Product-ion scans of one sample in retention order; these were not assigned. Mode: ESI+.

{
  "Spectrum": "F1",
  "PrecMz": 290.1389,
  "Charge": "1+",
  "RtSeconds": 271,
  "peak_list": [[273.1317,10.7],[253.1982,3.1],[244.7856,3.5],[206.7845,3.5],[204.1464,2.9],[169.1051,100.0],[168.1016,78.2],[125.1151,3.6],[124.1096,3.3],[106.0360,4.2],[105.0329,5.5],[80.0341,3.6]]
}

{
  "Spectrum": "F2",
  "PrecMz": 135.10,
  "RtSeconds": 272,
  "peak_list": [[116.9974,35.1],[106.9841,100.0],[93.0437,27.3],[81.0271,9.2],[79.0465,25.7],[73.0733,11.6],[58.9167,2.4]]
}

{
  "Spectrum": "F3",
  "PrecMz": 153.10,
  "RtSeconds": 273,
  "peak_list": [[135.9326,100.0],[135.0528,63.9],[124.8714,30.8],[120.9293,2.9],[110.9789,30.2],[110.1098,2.5],[109.0170,9.7],[107.8723,2.5],[106.8965,7.7],[95.0396,7.1],[83.9925,9.4],[81.0382,5.4],[70.9863,2.8]]
}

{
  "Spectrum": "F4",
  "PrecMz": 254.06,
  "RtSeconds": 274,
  "peak_list": [[239.0656,2.9],[236.9225,37.5],[235.9723,100.0],[225.9570,6.9],[221.9394,9.7],[218.9473,2.7],[218.0928,6.8],[211.9748,3.0],[211.0324,15.7],[209.9485,5.7],[209.0120,4.5],[207.9707,9.0],[197.9770,12.4],[195.0749,3.4],[193.8808,35.5],[189.9942,28.5],[187.9116,81.5],[176.9799,2.1],[175.8765,5.1],[166.0601,2.3],[159.9170,15.4],[155.8617,92.4],[148.0345,13.9],[146.9105,53.0],[145.9466,15.1],[145.0228,2.3],[107.9086,12.2],[106.9238,3.3],[93.9031,3.8],[92.9789,2.0],[91.9892,3.5]]
}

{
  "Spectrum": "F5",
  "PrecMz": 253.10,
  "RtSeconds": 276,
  "peak_list": [[235.9924,30.2],[235.0207,100.0],[224.9752,4.8],[220.9865,3.8],[217.0343,6.7],[211.0078,3.5],[209.9893,56.5],[208.9112,3.7],[207.9904,4.8],[207.0214,8.5],[196.9453,5.9],[195.9467,7.7],[194.9267,3.9],[192.9270,5.0],[189.0318,2.0],[139.9648,2.9]]
}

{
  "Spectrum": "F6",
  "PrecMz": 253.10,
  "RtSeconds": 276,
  "peak_list": [[246.2634,3.9],[235.1558,5.2],[210.0912,100.0],[208.0756,25.5],[196.0938,5.9],[144.0791,3.6],[140.1057,3.9],[138.9267,3.4],[133.0644,10.0],[107.0877,3.4],[107.0489,10.0],[54.9207,2.9]]
}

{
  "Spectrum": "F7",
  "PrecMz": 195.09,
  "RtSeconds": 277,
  "peak_list": [[177.9561,19.6],[176.8738,100.0],[166.8822,13.1],[165.0090,4.8],[163.0380,13.1],[158.9973,2.6],[153.0439,9.0],[150.8592,4.8],[149.9447,5.5],[148.8881,30.7],[138.8696,4.6],[137.9141,52.6],[135.9254,2.2],[134.9188,21.7],[132.9630,3.2],[125.0377,2.0],[106.9817,3.7],[88.9929,4.7]]
}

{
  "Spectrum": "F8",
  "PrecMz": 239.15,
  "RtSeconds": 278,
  "peak_list": [[224.0828,2.3],[222.0653,3.7],[220.9799,100.0],[211.1395,6.4],[206.8954,4.6],[202.9615,7.7],[197.9778,2.3],[197.0341,6.8],[195.0798,31.5],[192.9455,13.9],[190.8962,2.9],[181.9947,60.5],[181.0837,5.5],[178.9515,5.9],[177.2035,3.7],[171.0389,3.0],[166.0033,3.2],[162.9918,3.6],[161.0252,3.4],[152.9746,2.1],[140.9643,22.0],[140.0182,6.4],[139.1496,2.9],[129.0926,2.8],[71.9554,9.3]]
}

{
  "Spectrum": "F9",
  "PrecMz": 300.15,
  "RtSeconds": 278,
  "peak_list": [[285.1140,3.7],[282.9164,25.7],[282.0456,100.0],[272.0664,6.2],[267.9958,12.0],[264.9731,8.2],[264.0742,6.7],[258.0935,3.8],[256.9969,3.7],[256.0231,8.9],[254.9043,2.8],[253.9840,12.2],[249.9809,4.2],[241.9643,4.6],[240.9680,3.1],[240.0029,10.0],[239.1163,2.1],[238.0709,3.8],[228.0374,2.3],[226.9823,3.3],[226.0832,2.8],[210.9616,11.8],[210.0510,3.0],[200.0611,20.5],[198.1069,2.4],[197.0307,5.7],[175.9827,2.6]]
}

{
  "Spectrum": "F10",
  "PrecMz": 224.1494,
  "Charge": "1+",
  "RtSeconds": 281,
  "peak_list": [[210.9958,39.0],[209.7966,2.3],[208.9037,16.8],[207.9590,100.0],[198.0824,8.6],[196.9663,13.1],[195.9509,2.7],[194.0214,7.7],[190.9391,3.7],[189.9705,4.5],[183.9489,19.9],[183.0879,3.2],[181.9561,7.7],[180.0004,14.1],[177.9761,3.9],[169.9510,19.8],[168.1126,4.4],[166.0288,5.0],[163.9833,3.0],[156.0842,3.3],[151.9790,3.1],[141.8871,2.9],[139.9499,2.3],[133.0089,2.8]]
}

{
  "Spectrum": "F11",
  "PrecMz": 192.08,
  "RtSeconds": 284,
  "peak_list": [[176.8985,5.1],[174.8600,33.1],[173.9825,100.0],[163.9494,30.1],[159.9022,3.7],[156.9884,3.5],[155.9787,13.1],[149.9407,10.8],[148.8934,3.0],[148.0455,2.6],[146.9869,3.0],[145.8596,34.3],[136.0181,2.1],[134.0153,3.4],[132.9949,2.3],[132.0099,2.7],[121.8919,6.2],[119.8535,45.9],[118.9928,2.9],[117.9469,5.9],[97.9282,2.2],[93.9867,2.1],[92.9425,2.7],[91.8963,10.0]]
}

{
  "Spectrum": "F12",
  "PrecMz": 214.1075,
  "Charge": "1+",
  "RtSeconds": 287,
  "peak_list": [[198.0912,100.0],[183.0677,10.5],[173.0831,2.1],[170.0963,5.9],[140.1063,2.6]]
}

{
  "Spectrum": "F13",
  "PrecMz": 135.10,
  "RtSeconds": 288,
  "peak_list": [[117.0464,100.0],[107.0353,70.2],[98.7500,4.5],[92.7500,7.7],[90.0000,8.2],[58.8274,28.3]]
}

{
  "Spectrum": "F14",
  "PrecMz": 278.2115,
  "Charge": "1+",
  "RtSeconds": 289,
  "peak_list": [[260.8452,11.8],[260.0112,62.8],[250.0365,5.6],[245.9697,5.2],[241.9326,2.6],[236.0314,3.0],[234.1209,5.7],[233.1500,2.2],[232.0322,15.5],[219.0015,2.0],[218.1336,5.5],[216.0944,2.8],[214.1198,2.0],[209.9523,4.9],[206.0366,2.2],[189.0461,2.6],[185.9916,58.5],[163.9749,2.1],[160.0240,7.7],[158.9864,2.3],[157.9658,78.9],[118.9348,100.0],[116.9138,8.6]]
}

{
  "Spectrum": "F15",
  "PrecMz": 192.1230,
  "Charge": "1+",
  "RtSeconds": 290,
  "peak_list": [[177.9183,2.4],[175.9961,96.4],[174.8769,100.0],[164.9272,57.5],[161.8947,4.4],[160.9308,54.4],[157.0723,4.5],[150.9793,27.7],[149.9433,6.1],[149.0493,6.9],[146.9728,26.6],[135.9505,2.2],[132.9283,12.4],[132.0281,2.0],[130.9520,3.8],[122.9128,3.5],[120.9382,3.0],[118.9082,2.3],[117.0264,9.2],[88.9443,4.8],[58.9373,3.9]]
}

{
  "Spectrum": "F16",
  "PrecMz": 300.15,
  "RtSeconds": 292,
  "peak_list": [[284.9259,4.9],[282.9857,26.8],[282.0472,100.0],[272.0078,11.3],[268.0704,4.6],[264.9807,9.2],[264.1755,13.5],[262.0660,2.3],[258.0527,3.7],[257.1115,2.2],[255.9851,11.3],[255.0344,5.7],[254.0163,15.3],[250.0860,2.3],[241.0822,2.8],[240.0763,7.0],[238.9879,2.7],[238.0916,2.8],[234.1858,3.2],[228.0308,4.9],[226.9369,2.2],[226.1311,2.3],[219.1022,6.6],[218.0433,2.3],[215.0094,2.1],[213.9663,3.7],[212.0845,2.9],[211.0635,12.8],[188.0244,8.2]]
}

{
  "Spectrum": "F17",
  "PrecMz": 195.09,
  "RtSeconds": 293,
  "peak_list": [[179.8841,4.2],[177.9555,2.7],[176.9084,100.0],[167.0064,5.2],[163.0191,4.6],[152.9921,4.5],[150.9870,2.1],[148.8976,21.5],[138.8990,3.1],[137.8690,18.9],[135.0749,3.9],[122.9810,3.2],[88.9322,3.7]]
}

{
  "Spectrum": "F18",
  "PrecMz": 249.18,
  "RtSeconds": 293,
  "peak_list": [[234.1385,4.3],[231.9999,9.0],[230.9563,100.0],[221.0366,11.2],[219.0666,2.0],[217.0377,4.4],[212.9708,10.0],[207.0947,6.2],[206.0075,6.3],[204.9885,11.8],[204.0664,4.3],[203.0356,18.8],[193.0812,3.7],[191.0618,2.7],[189.0633,12.2],[186.9941,2.1],[174.8575,2.9],[173.1689,2.4],[171.0273,2.1],[163.9302,14.8],[147.0080,2.0]]
}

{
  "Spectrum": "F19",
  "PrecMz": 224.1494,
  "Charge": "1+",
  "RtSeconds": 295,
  "peak_list": [[210.9735,52.4],[209.8974,2.4],[208.9171,13.9],[207.9572,100.0],[198.9884,2.2],[198.0733,7.9],[196.9652,10.3],[196.0550,3.7],[193.9064,9.1],[190.1231,2.7],[184.0580,18.6],[183.0740,3.6],[181.8815,9.4],[180.0651,11.3],[169.9612,32.1],[167.0800,5.5],[165.9868,6.7],[157.9528,2.7],[151.9686,6.0],[141.9594,6.0],[140.0597,2.4]]
}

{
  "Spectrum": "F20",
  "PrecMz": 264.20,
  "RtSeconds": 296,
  "peak_list": [[246.8498,17.6],[246.0174,100.0],[236.0648,3.0],[231.9292,2.4],[228.9798,2.2],[227.9796,2.3],[217.9887,6.2],[203.9962,2.5],[175.9316,2.3],[171.9709,2.5],[143.9135,3.8],[118.9084,11.9]]
}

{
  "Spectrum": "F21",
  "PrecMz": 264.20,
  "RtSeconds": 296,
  "peak_list": [[264.1964,4.9],[246.1326,4.2],[246.1146,4.7],[180.9482,2.8],[176.1068,100.0],[154.0414,3.4],[148.9741,3.3],[133.0645,13.1],[119.0853,39.1],[73.9553,3.0],[54.0327,2.8]]
}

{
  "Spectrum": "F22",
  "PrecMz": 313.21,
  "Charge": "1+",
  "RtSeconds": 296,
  "peak_list": [[298.0025,6.5],[295.9761,22.7],[294.9414,100.0],[285.1190,8.4],[283.2017,3.8],[281.0430,6.2],[278.1137,2.2],[277.1125,11.0],[271.0412,5.4],[269.9790,2.8],[268.9741,8.9],[267.8892,2.4],[266.9895,20.6],[263.0862,3.1],[254.9948,5.0],[252.9522,11.2],[250.9383,5.6],[248.9303,3.4],[240.8424,3.9],[238.8745,3.3],[231.0069,3.8],[227.1087,3.2],[224.9545,2.4],[224.1371,4.4],[211.0202,4.2],[189.0767,2.2],[180.9802,2.4],[179.9707,3.4],[119.8922,2.7]]
}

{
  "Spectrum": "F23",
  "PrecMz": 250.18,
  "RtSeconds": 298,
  "peak_list": [[234.7809,3.9],[233.0213,4.6],[231.9392,100.0],[221.9604,11.0],[218.0542,2.3],[214.0222,3.7],[207.9519,5.9],[206.9208,2.1],[206.0452,9.2],[203.9324,33.8],[193.9557,3.7],[190.8753,4.1],[189.9906,7.8],[180.0845,2.6],[176.8363,2.7],[175.9697,2.1],[165.0627,5.0],[164.1053,2.2],[158.0155,2.4],[150.0374,5.4],[135.9846,2.3],[119.9283,11.5]]
}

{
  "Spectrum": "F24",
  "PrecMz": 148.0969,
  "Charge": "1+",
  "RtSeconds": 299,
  "peak_list": [[133.0953,24.4],[131.9097,100.0],[123.9167,2.9],[121.8541,90.0],[118.0833,3.5],[108.9522,6.6],[108.0833,2.6],[106.9167,2.8],[104.9564,13.7],[104.0590,8.0],[96.0833,4.1],[94.0000,4.8],[87.9726,6.7],[81.9167,2.4],[75.0298,6.0],[58.9167,2.3]]
}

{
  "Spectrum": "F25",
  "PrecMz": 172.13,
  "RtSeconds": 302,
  "peak_list": [[154.9490,100.0],[153.9428,33.9],[143.9067,3.2],[139.8857,26.7],[137.0160,3.8],[130.0327,8.2],[127.9897,5.7],[126.9490,2.3],[125.9462,6.8],[115.9400,3.6],[114.1066,3.4],[112.0045,2.4],[89.9690,4.0],[88.9173,5.0]]
}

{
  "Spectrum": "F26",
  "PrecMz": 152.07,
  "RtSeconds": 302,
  "peak_list": [[136.8987,14.7],[135.0780,82.7],[133.8706,100.0],[128.9473,2.7],[124.0104,31.5],[111.0056,2.3],[110.0422,3.2],[107.9897,39.7],[107.0642,11.3],[96.0914,5.7],[81.0266,4.1]]
}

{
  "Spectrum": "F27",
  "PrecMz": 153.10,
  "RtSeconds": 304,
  "peak_list": [[137.8938,2.1],[135.8967,11.0],[134.9246,74.1],[124.9523,100.0],[121.0322,5.1],[111.0358,29.7],[109.9018,2.8],[108.9118,15.1],[106.9992,24.6],[94.8586,13.0],[92.9966,13.8],[84.8711,2.9],[83.8778,5.4],[83.0382,5.3]]
}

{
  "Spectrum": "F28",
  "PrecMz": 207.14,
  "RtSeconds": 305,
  "peak_list": [[191.9293,2.4],[190.0200,3.3],[188.8871,100.0],[179.0547,36.5],[176.9953,3.6],[174.8949,17.8],[164.8825,20.7],[163.0424,5.7],[161.9160,3.6],[160.8798,36.9],[151.0580,12.5],[148.9266,4.3],[147.0014,17.5],[144.8990,6.0],[138.9614,12.9],[136.9929,3.6],[135.0158,3.4],[132.9958,5.3],[131.0047,6.3],[129.1038,4.6],[120.9190,2.9],[118.9558,2.0],[102.8746,8.3],[96.9602,2.1],[94.8829,4.2],[88.9774,2.6]]
}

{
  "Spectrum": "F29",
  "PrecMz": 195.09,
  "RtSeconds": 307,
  "peak_list": [[179.8955,2.4],[177.9655,3.1],[176.9355,100.0],[166.9351,20.6],[164.9064,47.9],[162.9891,4.5],[152.9556,18.9],[152.0311,2.3],[151.0689,3.7],[148.9091,18.1],[139.0057,6.6],[137.8839,27.7],[134.9092,15.1],[132.8580,4.9],[124.9716,10.3],[124.1388,2.6]]
}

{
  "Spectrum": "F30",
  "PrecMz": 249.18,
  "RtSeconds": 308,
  "peak_list": [[233.9523,4.0],[232.1215,8.8],[230.9048,86.0],[220.9851,17.9],[216.8176,9.0],[212.9907,5.8],[206.8618,13.5],[206.0457,3.6],[205.0021,10.6],[202.9944,29.9],[192.9382,2.6],[192.0236,3.5],[188.9244,9.8],[179.0426,2.7],[176.8527,4.9],[174.9730,3.3],[173.0486,2.8],[170.8895,3.1],[166.9871,4.6],[163.9514,100.0],[160.9896,3.7],[152.9722,2.5],[150.9479,4.0],[148.9481,3.4],[136.9541,2.0],[134.9386,3.1],[123.1020,2.9]]
}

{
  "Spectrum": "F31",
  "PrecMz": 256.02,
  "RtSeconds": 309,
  "peak_list": [[241.0085,4.6],[238.9087,49.8],[238.0060,100.0],[228.9899,2.2],[228.0567,8.2],[224.8268,2.3],[223.9381,13.1],[220.9607,16.9],[219.9805,16.9],[213.9619,7.9],[211.9238,8.4],[210.8956,16.7],[209.9981,19.1],[200.0384,6.2],[199.0542,4.0],[197.8641,4.0],[196.0936,4.3],[194.9325,2.4],[194.0779,4.4],[193.0232,3.3],[191.9198,2.5],[186.9489,3.6],[185.8800,10.5],[183.8608,4.9],[180.8707,2.1],[180.0495,2.1],[173.9215,3.7],[171.9036,2.7],[167.0581,12.2],[165.8854,5.7],[164.9544,3.2],[158.8812,5.6],[156.9856,2.1],[155.9525,4.4]]
}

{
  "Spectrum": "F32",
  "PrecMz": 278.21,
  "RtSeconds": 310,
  "peak_list": [[262.9338,3.7],[260.9938,23.5],[259.9695,100.0],[249.9802,33.4],[246.0083,6.0],[241.9666,6.0],[235.9849,3.4],[235.0087,3.5],[234.0296,7.8],[232.9984,3.9],[231.9819,21.5],[230.0657,2.4],[220.9988,3.3],[220.0195,4.8],[218.1281,7.2],[217.0975,2.4],[215.9885,2.6],[214.0343,3.1],[209.9758,8.2],[207.9820,2.9],[205.9999,2.5],[205.1073,2.2],[201.9113,16.4],[189.8630,3.2],[186.0843,5.4],[183.9211,2.4],[178.0493,25.1],[175.9992,11.1],[162.0258,2.6],[159.9620,18.7],[157.9730,53.1],[152.9898,2.3],[148.9237,12.7],[118.9441,89.8],[116.9703,2.8],[90.8651,6.0]]
}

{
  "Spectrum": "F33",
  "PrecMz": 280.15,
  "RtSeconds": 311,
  "peak_list": [[262.9590,10.0],[262.0362,100.0],[251.9933,15.5],[247.9653,8.1],[243.9987,2.0],[238.0001,2.6],[236.1065,4.0],[234.0106,12.4],[220.0300,3.7],[218.9226,25.2],[215.9825,2.8],[200.9551,33.5],[180.9367,3.0],[165.8926,2.0],[163.9296,18.8],[132.9180,2.7],[120.9759,2.3],[106.8636,57.2]]
}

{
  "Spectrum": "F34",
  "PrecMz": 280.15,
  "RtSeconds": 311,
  "peak_list": [[262.1804,12.8],[233.0658,3.4],[201.1268,14.8],[196.1767,4.2],[193.1015,3.6],[164.1064,12.3],[135.0427,10.6],[134.0959,6.5],[133.0645,5.2],[121.0631,5.8],[120.0879,5.6],[109.9733,3.5],[107.0485,100.0],[103.0601,3.7],[91.9813,4.1],[85.0222,3.8],[76.0119,3.3],[74.9783,3.6],[67.0452,3.5],[55.0242,3.7]]
}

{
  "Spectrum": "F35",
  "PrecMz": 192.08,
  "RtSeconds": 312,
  "peak_list": [[174.9111,16.1],[173.9516,100.0],[164.0114,14.6],[159.9801,4.6],[155.9848,6.2],[149.9574,5.7],[148.9778,3.1],[146.9901,3.6],[145.9944,7.8],[133.9816,4.9],[119.0608,6.4],[107.9596,2.3]]
}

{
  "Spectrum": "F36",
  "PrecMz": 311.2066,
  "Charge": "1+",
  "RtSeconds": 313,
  "peak_list": [[295.9462,14.9],[294.9903,100.0],[292.9723,2.6],[285.0602,5.9],[281.0431,3.8],[277.0512,8.9],[270.9427,6.5],[269.9467,6.4],[269.1389,10.6],[267.9873,3.4],[266.9912,16.3],[264.9984,70.6],[264.1469,3.4],[252.9809,7.3],[251.1275,3.4],[248.9436,5.2],[244.0357,15.3],[242.9943,9.7],[242.0814,2.2],[237.1260,5.3],[235.0048,2.1],[232.9368,5.0],[230.9190,7.7],[225.0266,7.4],[223.9709,4.1],[222.9811,3.0],[221.9872,7.1],[220.9175,4.5],[215.0881,2.3],[212.9767,3.7],[207.0759,2.3],[204.8465,2.3],[196.9154,3.7],[196.0459,2.1],[194.9336,3.2],[189.0143,3.3]]
}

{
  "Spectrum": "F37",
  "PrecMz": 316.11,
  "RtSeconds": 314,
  "peak_list": [[300.9707,3.7],[298.8885,11.7],[297.9645,51.6],[288.1027,6.1],[284.0800,10.5],[282.9889,100.0],[282.0312,18.1],[281.0221,2.9],[279.9458,4.6],[274.0664,4.8],[272.9019,2.4],[272.1244,6.5],[269.9065,9.1],[257.1280,2.4],[256.1534,9.2],[252.1286,2.7],[246.1866,2.1],[244.0817,3.5],[241.9671,2.3],[230.9656,2.2],[228.8395,2.4],[227.0696,2.1],[216.1127,4.5],[180.9376,3.5],[167.9320,51.1],[165.1315,3.6],[148.9762,33.4],[135.9172,5.0]]
}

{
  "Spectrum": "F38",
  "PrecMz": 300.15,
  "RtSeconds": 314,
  "peak_list": [[285.0755,3.9],[283.0044,11.0],[282.0247,100.0],[272.0286,15.9],[271.0001,4.0],[268.0057,18.3],[265.0607,8.3],[264.0353,6.5],[258.1267,4.4],[256.9067,2.7],[256.1223,15.3],[255.0173,8.5],[254.0459,23.5],[243.9017,4.2],[242.0469,4.8],[241.0100,3.6],[239.9907,9.1],[238.0514,3.3],[235.9394,6.4],[230.0762,2.8],[229.0521,6.6],[228.0063,5.5],[226.9627,6.7],[221.0132,4.0],[220.0739,2.9],[217.9875,5.5],[216.9364,3.1],[216.1075,3.0],[213.8914,5.1],[212.0837,2.9],[210.9984,4.6],[200.1168,3.4],[196.9588,6.1],[187.0207,2.8],[151.9557,2.7],[131.0170,2.9]]
}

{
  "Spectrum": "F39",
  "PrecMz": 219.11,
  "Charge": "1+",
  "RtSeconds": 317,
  "peak_list": [[204.0407,9.0],[203.0033,11.6],[202.0782,20.7],[200.9613,100.0],[190.8967,31.7],[189.8476,11.6],[188.9616,15.3],[187.0012,10.8],[176.9674,13.0],[175.9914,2.9],[174.9053,14.2],[173.9350,49.9],[172.9034,39.2],[162.9234,23.7],[161.9337,65.9],[160.9430,3.0],[159.9949,3.7],[158.9956,13.2],[155.0123,3.1],[153.0018,3.0],[149.0579,9.8],[146.9131,2.9],[144.9264,31.7],[141.0763,3.9],[136.9658,4.2],[134.9522,19.3],[132.8580,5.6],[120.8715,24.2],[118.9930,3.5],[116.9617,14.4],[114.9170,4.8],[108.9259,4.8],[107.0429,8.8],[105.9199,6.3],[96.9297,5.3],[93.0290,3.5]]
}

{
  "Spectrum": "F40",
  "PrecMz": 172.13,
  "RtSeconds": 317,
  "peak_list": [[157.1188,2.9],[154.9443,44.1],[153.9870,51.0],[144.0242,14.5],[141.8791,2.2],[141.1582,2.8],[139.8714,100.0],[137.0244,4.1],[136.0778,6.4],[127.9917,28.1],[125.9713,11.5],[125.0482,2.1],[123.9147,10.2],[115.9291,4.2],[113.9964,2.6],[112.0375,7.3],[109.8706,2.2],[108.9339,7.1],[100.0615,3.0],[99.0037,7.2],[97.9105,10.3],[97.0115,13.7],[93.0283,5.4],[90.0374,7.9],[89.0222,14.7],[84.0654,4.3],[83.0386,9.4],[73.0447,4.4],[72.0862,2.9]]
}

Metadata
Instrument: LTQ Orbitrap XL
Study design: Non-target screening of polar organic contaminants in Swiss wastewater effluent using high resolution MS/MS.
Preparation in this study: LC-HRMS/MS on LTQ Orbitrap XL, positive electrospray ionization mode.
Sample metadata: method: positive mode, LTQ Orbitrap XL; material: wastewater effluent
Dataset: Characterising Swiss Wastewater with HR-MS/MS 2014
Accession: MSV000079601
